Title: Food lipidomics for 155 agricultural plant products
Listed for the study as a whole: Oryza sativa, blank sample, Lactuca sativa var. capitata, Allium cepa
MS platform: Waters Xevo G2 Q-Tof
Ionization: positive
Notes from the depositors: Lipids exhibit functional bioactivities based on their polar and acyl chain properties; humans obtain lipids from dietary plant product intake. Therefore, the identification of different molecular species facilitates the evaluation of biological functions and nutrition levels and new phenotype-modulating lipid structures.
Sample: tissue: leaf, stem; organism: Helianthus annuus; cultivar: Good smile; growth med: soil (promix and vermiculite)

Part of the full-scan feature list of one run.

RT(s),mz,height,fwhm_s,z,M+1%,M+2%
439,128.1082,3.6e2,2,-,-,-
439,717.4269,3.1e2,2,-,-,-
439,595.4807,1.2e3,1,-,-,-
439,149.9358,1.0e3,2,-,-,-
439,756.5460,8.1e2,3,-,-,-
439,688.4959,7.2e2,2,-,-,-
439,890.0464,5.1e2,2,-,-,-
439,1445.0215,3.5e2,3,-,-,-
439,870.6901,9.7e2,15,-,-,-
439,1003.8391,8.9e2,3,-,-,-
439,747.5785,8.5e2,2,-,-,-
439,691.5021,6.7e2,2,-,-,-
439,902.0411,5.6e2,3,-,-,-
439,867.7197,1.4e3,4,1,64,-
439,149.0258,9.1e2,38,-,-,-
439,748.5967,7.5e2,1,-,-,-
439,747.6172,6.0e2,2,-,-,-
439,907.7440,5.3e2,2,1,55,-
439,365.3797,4.2e2,5,-,-,-
439,778.5372,3.8e2,4,-,-,-
439,902.5307,3.7e2,4,-,-,-
439,779.5424,3.4e2,2,-,-,-
440,279.1613,7.7e2,2,-,-,-
440,1106.8803,7.5e2,5,-,-,-
440,1462.9594,7.4e2,3,-,-,-
440,392.2947,5.9e2,4,-,-,-
440,1107.8696,5.2e2,2,-,-,-
440,1080.8920,4.2e2,2,-,-,-
440,781.5619,3.7e2,4,-,-,-
440,894.7633,3.4e2,4,-,-,-
440,656.6159,1.1e3,5,1,37,-
440,758.5494,1.0e3,4,-,-,-
440,591.6047,8.1e2,5,1,61,-
440,871.6785,6.6e2,4,-,-,-
440,715.4874,5.2e2,2,-,-,-
440,844.5974,3.3e2,5,-,-,-
440,644.6253,3.3e2,6,-,-,-
440,724.6857,5.0e2,3,-,-,-
440,752.6707,3.9e2,3,-,-,-
440,1079.9151,3.7e2,7,-,-,-
440,139.0446,3.4e2,2,-,-,-
441,663.5858,5.4e2,3,-,-,-
441,1416.9794,3.4e2,3,-,-,-
441,167.0342,3.4e2,5,-,-,-
441,780.5539,1.0e3,8,-,-,-
441,1107.8869,3.8e2,3,-,-,-
442,894.5427,1.0e3,11,-,-,-
442,170.1320,8.1e2,12,-,-,-
442,125.1095,6.6e2,4,-,-,-
442,1468.9975,5.5e2,14,-,-,-
442,902.7855,5.1e2,8,-,-,-
442,111.0940,3.8e2,6,-,-,-
442,1264.8513,3.7e2,6,1,55,-
442,716.4963,3.1e2,10,-,-,-
442,1038.8763,1.3e3,6,1,65,-
442,169.1319,6.6e2,8,-,-,-
442,908.5253,3.6e2,2,-,-,-
443,902.7694,7.4e2,6,1,50,-
443,757.5555,4.6e2,26,-,-,-
443,673.4810,4.2e2,8,-,-,-
444,897.6928,1.3e3,6,1,77,-
444,892.5144,1.0e3,8,-,-,-
444,778.5279,6.4e2,7,-,-,-
444,1023.8350,5.1e2,5,-,-,-
444,740.6754,4.0e2,9,-,-,-
444,547.5143,3.2e2,7,-,-,-
445,962.7754,1.4e3,6,-,-,-
445,913.6616,8.5e2,7,-,-,-
445,444.3720,8.2e2,4,-,-,-
445,981.6038,7.1e2,5,-,-,-
445,1445.0011,5.1e2,6,-,-,-
445,983.6139,4.9e2,5,-,-,-
445,1441.9860,4.1e2,9,-,-,-
445,908.7619,3.9e2,8,-,-,-
445,1025.8289,3.7e2,5,-,-,-
447,1009.8117,9.1e2,7,-,-,-
447,554.4498,9.1e2,5,-,-,-
447,1443.0130,8.0e2,10,-,-,-
447,691.5092,7.3e2,10,1,56,-
447,871.7033,5.4e2,9,-,-,-
447,892.4865,3.5e2,6,-,-,-
447,936.8057,3.1e2,8,-,-,-
448,893.5420,1.1e3,14,-,-,-
448,920.7762,1.0e3,8,-,-,-
448,617.6181,7.4e2,5,-,-,-
448,926.7348,6.0e2,6,-,-,-
448,782.5504,5.8e2,5,1,40,-
448,695.4577,5.0e2,19,-,-,-
448,928.7818,4.7e2,4,-,-,-
448,1463.9798,4.2e2,9,-,-,-
448,621.6211,4.0e2,4,-,-,-
448,866.6956,3.4e2,7,-,-,-
449,534.4214,9.4e2,12,-,-,-
449,579.4113,6.4e2,5,-,-,-
449,1465.9973,6.3e2,6,-,-,-
449,547.5555,5.5e2,4,-,-,-
449,856.7260,5.0e2,9,-,-,-
449,740.6936,4.0e2,6,-,-,-
449,118.0892,3.5e2,6,-,-,-
450,1008.8355,8.9e2,6,-,-,-
450,688.4878,8.5e2,9,-,-,-
450,539.5522,8.3e2,8,-,-,-
450,169.1370,6.2e2,10,-,-,-
450,781.5516,5.4e2,9,-,-,-
450,643.3393,4.8e2,9,-,-,-
450,414.3198,4.5e2,13,-,-,-
450,698.4733,3.9e2,7,-,-,-
450,255.2103,3.5e2,4,-,-,-
450,1417.0049,3.3e2,9,-,-,-
450,188.9567,8.5e2,7,-,-,-
450,855.7338,8.1e2,8,-,-,-
450,1468.0038,6.8e2,11,1,71,-
450,1440.9838,5.4e2,4,-,-,-
450,338.3406,5.1e2,17,-,-,-
450,645.3425,4.5e2,3,-,-,-
450,335.2733,3.9e2,9,-,-,-
450,784.5816,3.8e2,8,-,-,-
450,1442.0198,3.5e2,5,-,-,-
451,619.6335,1.5e3,5,1,54,-
451,782.6315,1.4e3,4,-,-,-
451,881.7419,9.6e2,6,-,-,-
451,1464.9961,9.6e2,8,-,-,-
451,756.5525,8.6e2,19,-,-,-
451,1447.9531,4.0e2,6,-,-,-
451,884.7125,3.9e2,9,-,-,-
451,392.3447,3.8e2,7,-,-,-
451,844.6137,3.5e2,4,-,-,-
451,410.3847,3.1e2,8,-,-,-
452,758.5616,1.2e3,13,-,-,-
452,918.8150,1.1e3,4,-,-,-
452,536.3375,6.7e2,8,-,-,-
452,1418.9981,3.4e2,6,-,-,-
452,170.1298,9.3e2,19,-,-,-
452,780.5527,8.1e2,17,-,-,-
452,716.5223,6.7e2,16,1,34,-
452,543.4869,6.1e2,4,-,-,-
452,347.2689,5.5e2,10,-,-,-
452,643.4300,5.5e2,8,-,-,-
452,1462.9651,4.9e2,9,-,-,-
452,778.5490,4.7e2,12,-,-,-
452,397.3784,3.9e2,5,-,-,-
452,137.1315,3.6e2,12,-,-,-
452,279.1609,3.1e2,11,-,-,-
453,766.6971,8.8e2,7,1,70,-
453,413.3215,7.3e2,10,-,-,-
453,1440.9514,6.6e2,4,-,-,-
453,111.0929,5.6e2,15,-,-,-
453,710.4711,5.5e2,13,-,-,-
453,884.7466,5.1e2,8,-,-,-
453,1442.9918,4.7e2,12,-,-,-
453,512.5827,4.6e2,3,-,-,-
453,1159.9071,3.8e2,5,-,-,-
453,268.2207,3.2e2,8,-,-,-
454,147.9323,1.6e3,5,-,-,-
454,782.5742,8.7e2,5,-,-,-
454,457.3843,7.9e2,9,-,-,-
454,391.3288,7.9e2,10,-,-,-
454,575.4999,7.6e2,8,-,-,-
454,649.5848,7.5e2,4,-,-,-
454,697.4779,4.6e2,7,-,-,-
454,871.6882,4.3e2,6,-,-,-
454,673.4716,3.8e2,9,-,-,-
454,758.5746,1.0e3,20,-,-,-
454,872.6387,9.9e2,8,-,-,-
454,625.4227,7.4e2,8,-,-,-
454,333.2563,6.3e2,8,-,-,-
454,580.4242,5.5e2,8,-,-,-
454,189.1633,4.3e2,5,-,-,-
454,834.7665,3.8e2,5,-,-,-
454,325.2881,3.6e2,6,-,-,-
454,1446.0280,3.2e2,7,-,-,-
454,338.3469,3.1e2,17,-,-,-
456,444.3696,1.5e3,10,-,-,-
456,712.4889,1.3e3,17,-,-,-
456,188.9587,1.3e3,15,-,-,-
456,551.4229,1.3e3,11,-,-,-
456,413.3171,1.2e3,6,-,-,-
456,596.4672,9.1e2,5,-,-,-
456,1466.9845,8.6e2,13,-,-,-
456,766.6683,7.8e2,6,-,-,-
456,543.4951,7.4e2,16,1,56,-
456,754.6996,7.1e2,7,-,-,-
456,1060.9036,6.2e2,4,-,-,-
456,597.4070,5.6e2,7,-,-,-
456,241.1937,4.8e2,14,-,-,-
456,757.5330,4.5e2,4,-,-,-
456,715.4875,4.5e2,10,-,-,-
456,267.2100,4.2e2,6,-,-,-
456,399.3058,3.7e2,9,-,-,-
456,894.5290,6.9e2,15,-,-,-
456,579.4183,6.4e2,11,-,-,-
456,671.4545,4.2e2,3,-,-,-
458,654.6216,1.0e3,9,-,-,-
458,727.7026,7.4e2,9,-,-,-
458,873.7087,6.8e2,7,-,-,-
458,792.7144,6.2e2,11,-,-,-
458,673.4847,5.8e2,12,-,-,-
458,696.4598,5.1e2,11,-,-,-
458,890.5451,4.8e2,11,-,-,-
458,167.0318,4.7e2,15,-,-,-
